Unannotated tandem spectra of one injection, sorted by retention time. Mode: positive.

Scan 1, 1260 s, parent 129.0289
{"mz": 56.9424, "i": 100} {"mz": 56.9636, "i": 28} {"mz": 68.9815, "i": 12} {"mz": 72.9358, "i": 12} {"mz": 79.0104, "i": 11} {"mz": 83.0068, "i": 15} {"mz": 84.9604, "i": 43} {"mz": 85.0243, "i": 15} {"mz": 92.9368, "i": 13} {"mz": 97.0037, "i": 92} {"mz": 97.9386, "i": 10} {"mz": 100.9317, "i": 30} {"mz": 109.0214, "i": 21} {"mz": 119.9522, "i": 25}

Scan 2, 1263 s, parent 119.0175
{"mz": 56.9432, "i": 2} {"mz": 62.9814, "i": 7} {"mz": 68.9816, "i": 12} {"mz": 74.9532, "i": 5} {"mz": 84.9582, "i": 1} {"mz": 86.9598, "i": 6} {"mz": 86.9898, "i": 2} {"mz": 88.9128, "i": 2} {"mz": 90.9044, "i": 3} {"mz": 90.9759, "i": 2} {"mz": 90.9883, "i": 4} {"mz": 100.9318, "i": 14} {"mz": 101.0080, "i": 100} {"mz": 119.0160, "i": 15}

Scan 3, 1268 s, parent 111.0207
{"mz": 74.9307, "i": 5} {"mz": 75.0032, "i": 4} {"mz": 82.9852, "i": 5} {"mz": 90.9935, "i": 4} {"mz": 92.9448, "i": 14} {"mz": 93.0000, "i": 21} {"mz": 93.0121, "i": 100} {"mz": 93.0552, "i": 2} {"mz": 111.0217, "i": 64}

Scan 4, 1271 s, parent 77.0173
{"mz": 58.9518, "i": 5} {"mz": 58.9697, "i": 8} {"mz": 67.9755, "i": 21} {"mz": 68.0487, "i": 1} {"mz": 75.0016, "i": 72} {"mz": 75.0485, "i": 1} {"mz": 77.0175, "i": 100}

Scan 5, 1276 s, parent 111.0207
{"mz": 60.9871, "i": 20} {"mz": 62.9883, "i": 14} {"mz": 62.9990, "i": 8} {"mz": 64.9992, "i": 3} {"mz": 68.9838, "i": 5} {"mz": 74.9314, "i": 7} {"mz": 75.0016, "i": 100} {"mz": 78.9850, "i": 12} {"mz": 88.9530, "i": 4} {"mz": 90.9954, "i": 7} {"mz": 92.9465, "i": 4} {"mz": 92.9751, "i": 4} {"mz": 93.0009, "i": 18} {"mz": 93.0120, "i": 52}

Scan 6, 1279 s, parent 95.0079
{"mz": 60.9847, "i": 22} {"mz": 62.9821, "i": 47} {"mz": 64.9853, "i": 14} {"mz": 74.9992, "i": 18} {"mz": 76.9946, "i": 100} {"mz": 92.9911, "i": 10} {"mz": 95.0079, "i": 22}

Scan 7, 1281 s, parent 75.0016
{"mz": 56.9391, "i": 3} {"mz": 58.9677, "i": 10} {"mz": 63.0018, "i": 15} {"mz": 75.0009, "i": 100}

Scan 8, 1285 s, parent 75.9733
{"mz": 51.4706, "i": 65} {"mz": 66.9547, "i": 100}

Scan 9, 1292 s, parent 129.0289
{"mz": 56.9423, "i": 77} {"mz": 72.9365, "i": 9} {"mz": 74.9295, "i": 10} {"mz": 76.9965, "i": 9} {"mz": 79.0138, "i": 8} {"mz": 83.0072, "i": 10} {"mz": 84.9597, "i": 55} {"mz": 85.0140, "i": 12} {"mz": 85.0230, "i": 9} {"mz": 92.9480, "i": 4} {"mz": 97.0039, "i": 100} {"mz": 100.9327, "i": 15} {"mz": 100.9564, "i": 16} {"mz": 109.0252, "i": 14}

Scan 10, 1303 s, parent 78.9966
{"mz": 60.9858, "i": 28} {"mz": 78.9958, "i": 100}

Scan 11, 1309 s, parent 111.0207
{"mz": 55.0035, "i": 2} {"mz": 63.9307, "i": 1} {"mz": 67.0198, "i": 1} {"mz": 75.0016, "i": 8} {"mz": 78.9845, "i": 3} {"mz": 84.9589, "i": 3} {"mz": 90.9957, "i": 1} {"mz": 92.9462, "i": 6} {"mz": 92.9750, "i": 4} {"mz": 93.0123, "i": 100} {"mz": 93.0474, "i": 1} {"mz": 93.0621, "i": 1} {"mz": 111.0220, "i": 56}

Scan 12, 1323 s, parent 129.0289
{"mz": 56.9420, "i": 100} {"mz": 68.9815, "i": 22} {"mz": 72.9374, "i": 19} {"mz": 74.9316, "i": 9} {"mz": 76.9973, "i": 20} {"mz": 84.9597, "i": 45} {"mz": 85.0121, "i": 22} {"mz": 97.0038, "i": 32} {"mz": 100.9309, "i": 20} {"mz": 100.9557, "i": 10} {"mz": 107.0025, "i": 7} {"mz": 109.0212, "i": 14} {"mz": 110.9759, "i": 9} {"mz": 126.9689, "i": 8}

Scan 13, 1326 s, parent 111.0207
{"mz": 60.9837, "i": 3} {"mz": 74.9313, "i": 2} {"mz": 75.0006, "i": 2} {"mz": 78.9221, "i": 5} {"mz": 78.9802, "i": 3} {"mz": 88.9652, "i": 6} {"mz": 90.9986, "i": 2} {"mz": 92.8990, "i": 1} {"mz": 92.9442, "i": 5} {"mz": 93.0119, "i": 100} {"mz": 111.0220, "i": 35}

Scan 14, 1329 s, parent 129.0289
{"mz": 56.9424, "i": 60} {"mz": 68.9818, "i": 20} {"mz": 72.9364, "i": 16} {"mz": 76.9968, "i": 16} {"mz": 79.0133, "i": 17} {"mz": 81.0313, "i": 4} {"mz": 83.0092, "i": 10} {"mz": 84.9584, "i": 26} {"mz": 85.9610, "i": 8} {"mz": 97.0036, "i": 100} {"mz": 100.9328, "i": 40} {"mz": 100.9512, "i": 14} {"mz": 109.0213, "i": 12} {"mz": 110.9229, "i": 9}

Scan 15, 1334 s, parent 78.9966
{"mz": 60.9458, "i": 2} {"mz": 60.9855, "i": 60} {"mz": 61.0134, "i": 5} {"mz": 76.9964, "i": 23} {"mz": 78.9967, "i": 100}

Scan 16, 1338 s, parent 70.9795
{"mz": 70.9793, "i": 19} {"mz": 71.0490, "i": 100} {"mz": 71.0870, "i": 9} {"mz": 71.1590, "i": 2} {"mz": 71.3841, "i": 1}

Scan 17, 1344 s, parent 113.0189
{"mz": 56.9425, "i": 7} {"mz": 68.9825, "i": 11} {"mz": 75.0038, "i": 4} {"mz": 84.9584, "i": 29} {"mz": 87.9350, "i": 1} {"mz": 89.9688, "i": 2} {"mz": 93.0092, "i": 6} {"mz": 94.9368, "i": 6} {"mz": 94.9745, "i": 2} {"mz": 95.0080, "i": 100} {"mz": 95.0508, "i": 1} {"mz": 113.0177, "i": 44}

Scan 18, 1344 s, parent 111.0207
{"mz": 56.9629, "i": 1} {"mz": 63.0004, "i": 1} {"mz": 67.0534, "i": 4} {"mz": 75.0006, "i": 4} {"mz": 82.9983, "i": 2} {"mz": 87.9352, "i": 2} {"mz": 92.9412, "i": 5} {"mz": 92.9484, "i": 6} {"mz": 92.9761, "i": 7} {"mz": 93.0125, "i": 100} {"mz": 93.0588, "i": 1} {"mz": 97.9560, "i": 4} {"mz": 101.9609, "i": 5} {"mz": 111.0213, "i": 61}

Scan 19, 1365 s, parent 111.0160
{"mz": 60.9871, "i": 12} {"mz": 74.9317, "i": 6} {"mz": 75.0025, "i": 10} {"mz": 80.9464, "i": 9} {"mz": 82.9888, "i": 3} {"mz": 90.9991, "i": 3} {"mz": 92.9407, "i": 7} {"mz": 92.9757, "i": 8} {"mz": 93.0118, "i": 100}

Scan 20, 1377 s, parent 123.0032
{"mz": 64.9967, "i": 1} {"mz": 86.9535, "i": 1} {"mz": 90.9024, "i": 15} {"mz": 90.9751, "i": 5} {"mz": 92.9942, "i": 1} {"mz": 94.9625, "i": 5} {"mz": 95.0079, "i": 43} {"mz": 104.9590, "i": 11} {"mz": 105.0025, "i": 2} {"mz": 115.9490, "i": 2} {"mz": 118.9196, "i": 1} {"mz": 123.0025, "i": 100}

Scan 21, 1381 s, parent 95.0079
{"mz": 62.9837, "i": 7} {"mz": 64.9958, "i": 4} {"mz": 67.0552, "i": 2} {"mz": 76.9979, "i": 30} {"mz": 77.0310, "i": 1} {"mz": 80.9923, "i": 4} {"mz": 92.9918, "i": 11} {"mz": 93.1059, "i": 2} {"mz": 95.0074, "i": 100}

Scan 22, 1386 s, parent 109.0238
{"mz": 78.9916, "i": 6} {"mz": 79.0117, "i": 21} {"mz": 80.9391, "i": 11} {"mz": 80.9621, "i": 10} {"mz": 80.9921, "i": 10} {"mz": 81.0308, "i": 8} {"mz": 83.9510, "i": 12} {"mz": 83.9667, "i": 3} {"mz": 88.9534, "i": 9} {"mz": 88.9731, "i": 2} {"mz": 90.9809, "i": 11} {"mz": 99.9736, "i": 24} {"mz": 107.0062, "i": 7} {"mz": 109.0239, "i": 100}

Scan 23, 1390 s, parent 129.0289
{"mz": 56.9416, "i": 100} {"mz": 56.9636, "i": 13} {"mz": 58.9615, "i": 9} {"mz": 68.9813, "i": 12} {"mz": 72.9367, "i": 22} {"mz": 76.9950, "i": 15} {"mz": 79.0110, "i": 10} {"mz": 83.0081, "i": 15} {"mz": 84.9609, "i": 21} {"mz": 96.8965, "i": 8} {"mz": 97.0032, "i": 56} {"mz": 100.9312, "i": 17} {"mz": 100.9519, "i": 16} {"mz": 109.0211, "i": 17}

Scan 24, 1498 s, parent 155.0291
{"mz": 60.9866, "i": 12} {"mz": 62.9871, "i": 11} {"mz": 72.9854, "i": 12} {"mz": 84.9573, "i": 20} {"mz": 104.9949, "i": 13} {"mz": 108.9887, "i": 20} {"mz": 113.0178, "i": 7} {"mz": 118.9208, "i": 15} {"mz": 122.9291, "i": 8} {"mz": 123.0026, "i": 100} {"mz": 136.9295, "i": 40} {"mz": 136.9806, "i": 23} {"mz": 145.9559, "i": 9} {"mz": 155.0299, "i": 99}

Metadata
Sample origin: Mus musculus
Acquired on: 6545 Q-TOF LC/MS
Preparation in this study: BALF extracted with chloroform-methanol-water (1:3:1); LC-MS/MS on Agilent 6545 Q-TOF, Poroshell 120 SB-C18 column (2.1 x 100 mm, 2.7 um), positive electrospray.
Treatment: IL-4 engineered extracellular vesicles
Material: bronchoalveolar lavage fluid
Health: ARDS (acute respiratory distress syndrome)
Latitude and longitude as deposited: 40.00 N, 83.02 W
Extract: chloroform-methanol-water (1:3:1)
Project: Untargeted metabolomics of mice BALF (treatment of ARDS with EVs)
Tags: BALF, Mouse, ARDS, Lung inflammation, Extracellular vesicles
